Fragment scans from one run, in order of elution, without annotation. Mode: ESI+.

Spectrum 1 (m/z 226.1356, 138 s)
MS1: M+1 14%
151.0885   0.5; 180.1749   1.0; 184.0742   0.7; 184.0883   0.6; 208.1247   0.8; 226.1359   100.0

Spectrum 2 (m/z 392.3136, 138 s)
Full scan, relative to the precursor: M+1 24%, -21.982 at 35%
60.9202   0.8; 60.9234   0.5; 236.1621   3.0; 250.1779   2.3; 262.2001   1.0; 264.1941   0.7; 337.0236   1.2; 374.3222   0.8; 392.3144   100.0

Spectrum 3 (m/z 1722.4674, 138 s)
149.0453   29.4; 167.0559   57.0; 216.2643   32.0; 221.0851   34.9; 225.0434   74.9; 226.0443   13.6; 227.0227   9.1; 239.0953   98.1; 240.0962   16.9; 281.0524   13.0; 285.0098   27.3; 299.0623   100.0; 300.0632   24.0; 301.0615   10.0; 344.9765   14.5; 355.0698   52.4; 356.0711   15.1; 359.0289   56.5; 360.0302   18.2; 415.0387   9.8; 418.9970   11.2; 429.0896   12.9

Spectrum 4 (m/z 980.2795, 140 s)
73.0476   30.5; 91.0580   39.9; 149.0452   18.0; 167.0556   48.5; 215.8961   18.2; 221.0845   16.1; 225.0431   35.4; 239.0952   54.4; 281.0504   10.4; 285.0103   25.8; 295.1036   4.3; 299.0621   100.0; 341.0153   7.0; 342.9975   4.2; 344.9781   13.5; 355.0700   46.0; 359.0289   79.9; 415.0378   21.9; 418.9933   8.0; 429.0891   18.3

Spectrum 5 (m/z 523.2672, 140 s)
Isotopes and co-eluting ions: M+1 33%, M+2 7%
86.0970   0.5; 97.0110   0.7; 149.0962   1.8; 184.0738   5.0; 185.0779   2.2; 186.0782   1.7; 211.0948   0.7; 359.1829   0.5; 385.2969   0.5; 477.8281   0.7; 495.8352   1.6; 523.2669   100.0

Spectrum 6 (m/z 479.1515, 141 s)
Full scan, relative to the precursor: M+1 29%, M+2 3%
97.0112   100.0; 479.1511   7.6

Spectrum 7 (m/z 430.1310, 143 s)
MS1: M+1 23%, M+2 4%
97.0112   100.0; 430.1313   5.3

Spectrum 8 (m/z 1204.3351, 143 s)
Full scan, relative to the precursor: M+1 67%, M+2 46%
91.0580   36.0; 149.0449   31.4; 167.0556   62.2; 221.0848   30.0; 225.0432   65.6; 226.0432   11.8; 239.0954   87.8; 240.0959   22.4; 281.0535   15.4; 285.0097   31.1; 299.0622   100.0; 300.0625   33.4; 301.0607   20.9; 344.9783   14.3; 355.0709   53.1; 356.0686   21.3; 357.0679   19.7; 359.0293   78.1; 360.0301   24.5; 361.0252   22.4; 415.0371   14.6; 429.0917   20.2

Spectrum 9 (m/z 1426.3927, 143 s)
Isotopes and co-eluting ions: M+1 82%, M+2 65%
149.0451   35.6; 167.0558   65.7; 221.0846   31.1; 225.0434   68.3; 226.0434   12.2; 239.0952   99.2; 240.0953   21.9; 281.0528   16.2; 285.0101   34.3; 299.0620   100.0; 300.0630   28.9; 301.0598   14.8; 344.9769   15.2; 355.0710   58.9; 356.0697   19.8; 357.0694   13.0; 359.0286   74.3; 360.0293   24.3; 361.0268   13.5; 415.0381   14.2; 418.9954   12.6; 429.0881   16.0

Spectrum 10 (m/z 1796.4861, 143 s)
149.0451   32.4; 167.0556   49.4; 221.0848   24.3; 225.0432   81.1; 226.0450   9.3; 227.0225   14.6; 239.0952   100.0; 240.0967   17.6; 281.0515   11.1; 285.0100   31.7; 299.0621   95.5; 300.0636   20.2; 301.6858   12.2; 344.9771   12.8; 355.0711   47.9; 356.0707   16.9; 359.0292   59.4; 360.0296   14.3; 415.0356   11.4; 418.9964   9.1; 429.0890   8.8; 712.7379   10.2

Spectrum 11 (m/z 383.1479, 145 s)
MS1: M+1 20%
119.0493   1.3; 343.1357   27.3; 363.1418   13.6; 383.1481   100.0

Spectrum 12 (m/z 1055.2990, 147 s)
73.0475   49.6; 91.0580   38.8; 149.0452   26.2; 167.0556   48.8; 216.0219   17.9; 221.0845   24.5; 225.0432   43.8; 226.0437   11.4; 239.0953   72.2; 240.0958   19.8; 281.0516   10.2; 285.0101   33.7; 286.0097   12.0; 299.0621   100.0; 300.0629   34.8; 344.9744   15.1; 355.0703   70.8; 356.0714   37.7; 359.0291   55.4; 360.0294   27.1; 415.0387   16.1; 416.0395   10.4

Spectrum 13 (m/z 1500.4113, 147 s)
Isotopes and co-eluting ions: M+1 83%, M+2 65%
149.0453   37.9; 167.0558   59.0; 217.6980   25.2; 221.0852   31.7; 225.0431   71.3; 226.0445   13.0; 239.0951   95.9; 240.0967   23.5; 281.0525   13.7; 285.0103   30.0; 299.0621   100.0; 300.0629   29.6; 301.0602   13.4; 344.9763   14.3; 355.0703   62.5; 356.0709   21.3; 359.0290   68.6; 360.0291   22.6; 361.0300   11.2; 415.0382   15.0; 418.9947   11.3; 429.0892   11.9

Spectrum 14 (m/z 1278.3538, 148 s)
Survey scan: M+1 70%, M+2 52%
91.0583   21.0; 149.0452   27.1; 167.0558   52.7; 221.0852   25.5; 225.0430   54.1; 226.0440   14.9; 239.0952   88.2; 240.0975   18.4; 281.0514   17.3; 285.0097   31.6; 299.0620   100.0; 300.0627   29.8; 301.0591   19.5; 344.9766   12.6; 355.0706   62.5; 356.0721   18.9; 357.0694   18.6; 359.0291   56.0; 360.0291   21.9; 361.0265   12.2; 415.0379   15.7; 429.0898   12.8

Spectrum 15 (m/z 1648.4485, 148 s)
149.0453   29.0; 167.0558   56.5; 221.0846   32.6; 225.0432   72.6; 239.0950   100.0; 240.0959   16.2; 241.0932   10.3; 281.0516   17.0; 285.0108   31.2; 299.0619   86.9; 300.0644   25.9; 301.6277   12.3; 341.0188   9.5; 344.9780   13.3; 355.0706   42.5; 356.0710   14.1; 357.0694   12.3; 359.0288   54.3; 360.0286   20.0; 415.0383   10.2; 429.0897   15.6; 711.1352   9.9

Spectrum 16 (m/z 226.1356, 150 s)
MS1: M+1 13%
151.0888   0.6; 180.1754   0.8; 208.1250   0.9; 226.1358   100.0

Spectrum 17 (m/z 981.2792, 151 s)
73.0475   43.4; 91.0580   60.0; 149.0449   25.8; 167.0556   59.6; 221.0846   21.0; 225.0430   47.6; 226.0431   12.4; 239.0950   67.9; 240.0964   19.6; 281.0513   12.3; 285.0095   26.4; 299.0620   100.0; 300.0626   43.4; 344.9757   18.0; 355.0707   42.0; 356.0714   28.7; 359.0286   72.8; 360.0295   36.5; 415.0379   15.9; 416.0384   12.0; 429.0907   13.9; 430.0894   14.2

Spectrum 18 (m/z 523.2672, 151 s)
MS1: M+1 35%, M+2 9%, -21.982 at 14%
97.0112   1.1; 104.1072   0.8; 149.0957   0.5; 184.0736   9.2; 185.0772   3.7; 186.0779   3.4; 195.1220   0.6; 218.2635   1.5; 359.1811   3.3; 375.1782   0.9; 477.8254   0.7; 481.8150   0.6; 495.8324   1.2; 523.2668   100.0

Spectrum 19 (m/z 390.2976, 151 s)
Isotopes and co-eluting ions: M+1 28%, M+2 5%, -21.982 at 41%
109.1012   1.2; 123.0807   1.0; 149.0964   0.6; 360.0593   0.6; 370.1113   0.9; 390.2983   100.0

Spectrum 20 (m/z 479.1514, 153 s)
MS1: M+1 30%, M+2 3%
97.0112   100.0; 479.1524   7.6

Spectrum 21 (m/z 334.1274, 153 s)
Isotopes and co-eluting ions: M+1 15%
294.1151   100.0; 314.1214   72.9; 334.1276   34.4

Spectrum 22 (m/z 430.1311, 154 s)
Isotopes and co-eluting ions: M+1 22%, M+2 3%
97.0112   100.0; 430.1321   5.8

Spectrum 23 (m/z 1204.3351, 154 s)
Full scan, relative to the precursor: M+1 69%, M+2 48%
91.0579   35.0; 149.0453   35.2; 167.0558   62.6; 221.0851   30.8; 225.0432   62.5; 226.0438   13.7; 239.0950   100.0; 240.0958   25.1; 241.0928   10.9; 285.0096   35.0; 299.0621   97.7; 300.0634   30.8; 301.0603   21.8; 344.9762   15.4; 355.0702   56.1; 356.0699   20.7; 357.0691   16.4; 359.0289   80.9; 360.0287   27.4; 361.0272   24.0; 415.0368   11.6; 429.0901   19.4

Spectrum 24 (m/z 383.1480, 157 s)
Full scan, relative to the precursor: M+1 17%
210.0902   1.6; 327.0779   2.8; 343.1356   31.5; 363.1419   15.6; 383.1482   100.0

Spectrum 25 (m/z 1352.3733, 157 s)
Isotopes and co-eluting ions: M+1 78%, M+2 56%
149.0450   29.8; 167.0557   57.0; 215.8027   37.8; 221.0849   32.2; 225.0433   71.9; 226.0431   12.5; 239.0954   98.3; 240.0961   17.4; 281.0522   14.9; 285.0099   39.7; 299.0618   100.0; 300.0624   26.3; 301.0607   20.6; 344.9778   14.3; 355.0709   60.5; 356.0707   20.7; 357.0686   15.1; 359.0289   76.8; 360.0303   25.0; 361.0269   16.7; 415.0374   15.3; 429.0904   14.7

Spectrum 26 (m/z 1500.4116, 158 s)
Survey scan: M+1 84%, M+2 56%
149.0452   30.1; 167.0559   59.2; 217.7186   15.1; 221.0854   28.0; 225.0432   67.7; 226.0435   11.6; 239.0952   95.1; 240.0960   20.0; 281.0519   13.5; 285.0105   29.4; 299.0623   100.0; 300.0634   29.6; 301.0601   13.0; 344.9764   16.7; 355.0705   53.9; 356.0720   18.3; 359.0289   55.5; 360.0292   20.8; 361.0275   13.3; 415.0380   12.9; 418.9966   9.8; 429.0908   12.5

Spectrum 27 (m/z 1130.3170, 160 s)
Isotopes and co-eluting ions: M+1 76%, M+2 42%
91.0580   50.2; 149.0451   24.2; 167.0558   58.8; 221.0850   26.3; 225.0432   56.1; 226.0445   14.6; 239.0953   89.6; 240.0956   16.6; 241.0928   13.8; 285.0102   36.9; 286.0105   12.0; 299.0621   100.0; 300.0625   30.4; 301.0600   21.7; 355.0702   67.6; 356.0710   30.0; 357.0681   20.2; 359.0291   69.9; 360.0299   32.4; 361.0282   24.6; 415.0368   11.2; 429.0908   17.8

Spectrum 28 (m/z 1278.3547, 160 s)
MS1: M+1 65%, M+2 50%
91.0580   17.2; 149.0451   27.7; 167.0556   51.9; 221.0850   27.4; 225.0434   56.2; 239.0951   80.3; 240.0968   13.6; 281.0524   14.0; 285.0104   26.1; 299.0623   100.0; 300.0623   25.4; 301.0612   16.7; 344.9775   13.7; 355.0703   60.4; 356.0713   23.8; 357.0679   14.9; 359.0288   59.5; 360.0295   18.6; 361.0267   17.2; 415.0376   13.2; 429.0896   13.1; 711.7660   14.0

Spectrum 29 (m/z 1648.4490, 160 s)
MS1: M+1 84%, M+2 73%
149.0453   27.6; 167.0558   53.8; 221.0843   30.5; 225.0433   62.1; 226.0441   12.4; 227.0229   11.4; 239.0957   81.3; 240.0973   18.6; 281.0535   11.2; 285.0108   25.7; 299.0623   100.0; 300.0651   26.0; 301.0593   10.6; 344.9750   9.8; 355.0711   59.1; 356.0725   14.7; 359.0291   62.6; 360.0312   19.6; 361.0271   10.0; 415.0381   11.6; 429.0889   12.0; 710.7090   10.4

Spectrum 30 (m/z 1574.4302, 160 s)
149.0449   33.7; 167.0556   60.4; 217.9291   22.3; 221.0847   34.3; 225.0433   81.7; 226.0440   12.7; 239.0952   97.2; 240.0954   20.6; 281.0524   16.5; 285.0098   28.8; 299.0618   100.0; 300.0622   22.8; 301.0601   12.4; 341.0201   10.8; 344.9777   16.1; 355.0714   58.6; 356.0720   15.2; 359.0292   69.8; 360.0297   17.9; 361.0267   10.6; 415.0385   14.1; 429.0893   13.5

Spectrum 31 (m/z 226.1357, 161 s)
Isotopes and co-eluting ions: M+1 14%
81.0706   0.6; 83.0861   0.5; 151.0881   0.6; 163.1486   0.5; 173.1335   0.6; 180.1749   0.9; 208.1252   0.9; 226.1359   100.0

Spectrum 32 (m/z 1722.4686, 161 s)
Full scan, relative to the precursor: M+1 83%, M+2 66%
149.0450   30.9; 167.0559   51.7; 216.8188   23.9; 221.0853   37.2; 225.0434   76.7; 226.0441   9.9; 227.0224   9.9; 239.0955   99.9; 240.0961   16.7; 281.0534   11.2; 285.0102   28.6; 299.0626   100.0; 300.0638   19.6; 301.0609   10.0; 344.9778   13.4; 355.0701   51.6; 356.0699   16.6; 357.0692   9.9; 359.0290   58.0; 360.0296   20.3; 415.0367   11.1; 429.0905   13.8

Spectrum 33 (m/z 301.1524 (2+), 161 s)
56.0503   12.3; 57.0706   5.2; 58.0658   8.2; 70.0658   33.3; 71.0737   4.5; 84.0814   39.7; 85.0767   55.2; 87.0924   5.7; 95.0861   4.7; 97.0112   23.1; 104.0708   12.8; 190.0864   17.7; 201.1000   9.3; 217.6731   13.2; 218.0786   7.9; 229.1026   7.3; 240.2319   5.5; 241.1342   11.8; 261.1400   15.1; 277.1555   32.6; 281.1468   19.0; 301.1523   100.0

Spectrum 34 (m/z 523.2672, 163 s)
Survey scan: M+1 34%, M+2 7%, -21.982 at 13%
60.9168   0.7; 97.0110   0.7; 104.1075   1.0; 149.0963   0.6; 184.0735   1.3; 185.0766   0.6; 186.0784   0.6; 289.1045   0.6; 301.6807   0.9; 359.1810   2.3; 375.1776   1.0; 477.8246   0.5; 495.8410   0.6; 523.2673   100.0

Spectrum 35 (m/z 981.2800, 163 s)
73.0476   44.2; 91.0580   54.3; 149.0449   24.7; 167.0558   50.9; 221.0851   18.0; 225.0433   38.9; 226.0425   11.6; 239.0953   59.8; 240.0968   19.9; 281.0512   14.1; 285.0096   25.6; 299.0622   100.0; 300.0632   35.6; 344.9773   16.0; 355.0703   43.8; 356.0714   22.0; 359.0288   69.4; 360.0301   35.7; 415.0370   17.7; 416.0372   10.9; 429.0899   11.6; 430.0882   9.4

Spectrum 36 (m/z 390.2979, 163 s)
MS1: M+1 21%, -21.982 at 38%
123.0805   0.7; 199.1467   0.6; 360.3430   0.7; 370.1143   1.0; 372.9076   0.6; 390.2995   100.0

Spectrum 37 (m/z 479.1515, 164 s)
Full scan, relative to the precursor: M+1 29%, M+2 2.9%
97.0112   100.0; 479.1521   7.2

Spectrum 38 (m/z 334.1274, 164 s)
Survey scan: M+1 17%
215.2042   4.6; 294.1153   100.0; 314.1215   74.0; 334.1279   35.4

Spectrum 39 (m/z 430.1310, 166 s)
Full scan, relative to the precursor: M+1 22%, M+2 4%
97.0112   100.0; 430.1314   6.3

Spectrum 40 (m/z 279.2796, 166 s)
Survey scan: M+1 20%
201.0459   0.8; 219.0569   1.1; 279.2798   100.0

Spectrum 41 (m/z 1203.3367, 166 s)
91.0580   26.1; 149.0449   26.3; 167.0557   54.2; 221.0847   29.2; 225.0433   53.8; 226.0432   11.6; 239.0953   85.8; 240.0953   17.3; 281.0529   13.7; 285.0099   29.9; 299.0620   100.0; 300.0632   26.4; 341.0194   8.6; 344.9758   14.6; 355.0704   52.2; 356.0714   24.1; 359.0287   75.4; 360.0299   27.2; 415.0373   15.5; 418.9950   8.9; 429.0903   18.8; 430.0879   10.2

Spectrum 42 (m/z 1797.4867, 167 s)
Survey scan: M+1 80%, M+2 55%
149.0453   30.0; 167.0556   48.1; 221.0849   32.2; 225.0435   70.0; 226.0439   14.9; 227.0216   10.9; 239.0953   100.0; 240.0961   23.4; 281.0522   10.2; 285.0088   25.1; 299.0619   94.4; 300.0624   26.7; 301.0610   15.1; 344.9778   14.7; 355.0708   46.3; 356.0690   19.2; 357.0692   12.3; 359.0285   49.9; 360.0282   18.7; 415.0371   12.2; 418.9952   8.8; 712.5614   9.7

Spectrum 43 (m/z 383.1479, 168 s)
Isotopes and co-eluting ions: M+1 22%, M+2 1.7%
210.0908   1.2; 343.1356   28.3; 363.1419   15.1; 383.1481   100.0

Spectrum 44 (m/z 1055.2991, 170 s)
73.0475   52.5; 91.0580   42.1; 149.0451   32.3; 167.0558   58.6; 221.0841   25.5; 225.0431   53.1; 226.0427   11.5; 239.0953   83.4; 240.0961   20.1; 281.0509   12.7; 285.0100   35.9; 286.0099   11.6; 299.0622   100.0; 300.0627   40.3; 344.9760   16.2; 355.0708   74.3; 356.0710   39.1; 359.0293   64.0; 360.0291   30.0; 415.0367   17.6; 418.9969   9.2; 429.0883   12.1

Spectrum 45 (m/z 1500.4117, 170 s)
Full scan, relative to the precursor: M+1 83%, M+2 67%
149.0450   27.7; 167.0557   48.0; 215.2976   42.8; 221.0848   28.6; 225.0432   59.3; 226.0435   9.7; 239.0951   77.2; 240.0963   15.2; 281.0506   16.0; 285.0102   25.3; 299.0623   100.0; 300.0632   18.5; 301.0610   10.9; 344.9787   9.9; 355.0707   51.5; 356.0695   15.8; 357.0680   7.7; 359.0290   60.7; 360.0284   18.7; 361.0288   10.0; 415.0357   10.3; 429.0901   10.3

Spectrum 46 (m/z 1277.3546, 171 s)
91.0581   17.5; 149.0452   27.5; 167.0558   52.0; 215.1532   50.3; 221.0854   25.5; 225.0433   54.2; 226.0446   10.1; 239.0953   90.6; 240.0973   18.2; 281.0515   13.4; 285.0101   28.9; 286.0119   9.9; 299.0623   100.0; 300.0633   30.3; 344.9786   12.2; 355.0713   55.4; 356.0704   25.0; 359.0291   67.7; 360.0303   23.6; 415.0374   11.6; 418.9966   12.5; 429.0890   10.8

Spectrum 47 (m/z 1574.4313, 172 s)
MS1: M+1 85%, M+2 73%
149.0452   34.0; 167.0557   53.7; 221.0849   28.5; 225.0430   72.9; 226.0440   10.3; 239.0952   93.8; 240.0962   17.4; 281.0513   11.9; 285.0106   27.7; 299.0621   100.0; 300.0640   26.3; 301.0583   9.6; 301.6872   11.2; 344.9766   13.6; 355.0699   52.7; 356.0708   17.4; 357.0670   8.7; 359.0295   64.6; 360.0294   19.3; 415.0388   12.2; 429.0873   13.5; 710.9070   15.6

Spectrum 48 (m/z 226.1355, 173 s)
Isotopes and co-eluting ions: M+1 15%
81.0704   0.5; 95.0861   0.5; 151.0885   0.5; 163.1477   0.6; 180.1754   0.8; 208.1243   0.9; 226.1359   100.0

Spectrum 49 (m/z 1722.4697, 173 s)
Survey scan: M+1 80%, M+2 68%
149.0452   30.9; 167.0558   48.8; 221.0846   28.3; 225.0432   66.5; 226.0436   13.6; 227.0221   7.1; 239.0953   93.3; 240.0953   18.1; 281.0526   11.8; 285.0103   26.4; 299.0620   100.0; 300.0609   20.2; 301.0626   7.0; 344.9766   12.1; 355.0707   48.1; 356.0725   15.3; 359.0290   59.5; 360.0313   17.8; 361.0269   5.8; 415.0362   8.7; 418.9953   6.2; 429.0902   8.5

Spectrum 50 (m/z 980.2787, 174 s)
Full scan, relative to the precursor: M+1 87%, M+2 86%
73.0475   29.8; 91.0579   37.1; 149.0451   21.1; 167.0556   49.7; 221.0848   17.1; 225.0431   38.5; 239.0951   55.2; 281.0520   11.8; 285.0099   23.6; 299.0621   100.0; 341.0208   6.7; 344.9761   18.0; 355.0703   47.2; 359.0287   79.6; 415.0360   22.3; 418.9938   9.1; 429.0897   20.1

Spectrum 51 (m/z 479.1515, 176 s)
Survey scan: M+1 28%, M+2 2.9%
97.0112   100.0; 479.1521   7.5

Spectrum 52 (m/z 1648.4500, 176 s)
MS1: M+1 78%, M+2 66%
149.0455   27.9; 167.0559   52.2; 215.1910   25.4; 215.2176   38.2; 221.0846   30.9; 225.0432   75.9; 226.0436   9.2; 239.0955   100.0; 240.0959   15.7; 281.0518   12.6; 285.0100   30.9; 299.0621   90.9; 300.0638   20.7; 301.0624   9.3; 344.9760   14.2; 355.0708   49.0; 356.0726   13.9; 359.0289   64.7; 360.0294   13.7; 361.0271   9.3; 415.0372   12.1; 429.0902   12.5

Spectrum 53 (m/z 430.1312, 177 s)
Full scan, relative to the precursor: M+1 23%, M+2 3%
97.0112   100.0; 430.1317   5.9

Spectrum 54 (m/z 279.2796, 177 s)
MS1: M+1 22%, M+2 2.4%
201.0467   1.7; 219.0570   2.1; 279.2799   100.0

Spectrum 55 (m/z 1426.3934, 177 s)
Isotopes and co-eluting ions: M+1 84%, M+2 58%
149.0450   30.0; 167.0560   52.8; 216.8938   21.5; 221.0844   29.8; 225.0433   65.1; 226.0444   13.2; 239.0953   81.2; 240.0968   18.0; 281.0518   13.5; 285.0094   31.2; 299.0623   100.0; 300.0635   22.9; 301.0603   14.1; 344.9778   12.1; 355.0699   52.4; 356.0720   18.1; 357.0706   11.6; 359.0288   62.4; 360.0301   19.6; 361.0255   12.1; 415.0356   11.2; 429.0878   13.7

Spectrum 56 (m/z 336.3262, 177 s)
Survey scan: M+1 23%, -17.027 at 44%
55.0551   25.9; 57.0706   40.8; 67.0550   42.9; 69.0706   56.0; 81.0705   95.0; 83.0862   64.2; 85.0654   22.5; 93.0706   23.6; 95.0861   93.8; 97.1018   60.1; 109.1018   63.8; 111.0810   42.6; 111.1173   26.0; 121.1016   31.3; 123.1173   37.7; 133.1015   37.8; 135.1172   24.9; 149.0966   86.8; 153.0909   23.8; 301.2900   54.7; 319.3000   100.0; 336.3304   87.8

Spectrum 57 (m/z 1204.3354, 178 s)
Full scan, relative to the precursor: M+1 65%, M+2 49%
91.0581   28.4; 149.0451   28.0; 167.0558   55.7; 221.0847   25.7; 225.0435   62.3; 239.0954   84.5; 240.0961   20.3; 241.0926   12.9; 281.0522   14.8; 285.0092   31.2; 299.0622   100.0; 300.0627   25.6; 301.0601   22.4; 344.9760   16.4; 355.0704   59.0; 356.0712   16.0; 357.0689   18.0; 359.0292   66.9; 360.0288   24.6; 361.0280   19.8; 415.0356   13.0; 429.0896   14.1

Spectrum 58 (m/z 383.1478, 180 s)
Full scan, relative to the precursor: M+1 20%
210.0898   1.2; 343.1358   28.4; 363.1420   13.7; 383.1483   100.0

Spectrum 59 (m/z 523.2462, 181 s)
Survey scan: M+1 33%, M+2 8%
184.0735   32.8; 185.0768   4.3; 222.7570   1.6; 256.8889   1.8; 364.2641   2.0; 444.7241   1.7; 523.2491   100.0

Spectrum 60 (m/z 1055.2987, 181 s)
73.0475   63.5; 91.0580   29.7; 149.0452   33.7; 167.0558   41.6; 221.0847   23.0; 225.0434   45.4; 239.0954   69.8; 240.0969   18.2; 281.0516   14.4; 285.0103   33.0; 299.0621   100.0; 300.0629   30.0; 341.0186   9.8; 344.9777   14.1; 355.0709   64.5; 356.0710   33.1; 359.0300   51.8; 360.0285   27.1; 415.0379   17.9; 416.0363   9.5; 418.9953   7.9; 429.0876   10.6

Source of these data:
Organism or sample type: Danio rerio
Instrument: Thermo Q Exactive HF-X Orbitrap
Material: muscle
Time: 4 weeks
Method: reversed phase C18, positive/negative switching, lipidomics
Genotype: tango2 mutant
Sample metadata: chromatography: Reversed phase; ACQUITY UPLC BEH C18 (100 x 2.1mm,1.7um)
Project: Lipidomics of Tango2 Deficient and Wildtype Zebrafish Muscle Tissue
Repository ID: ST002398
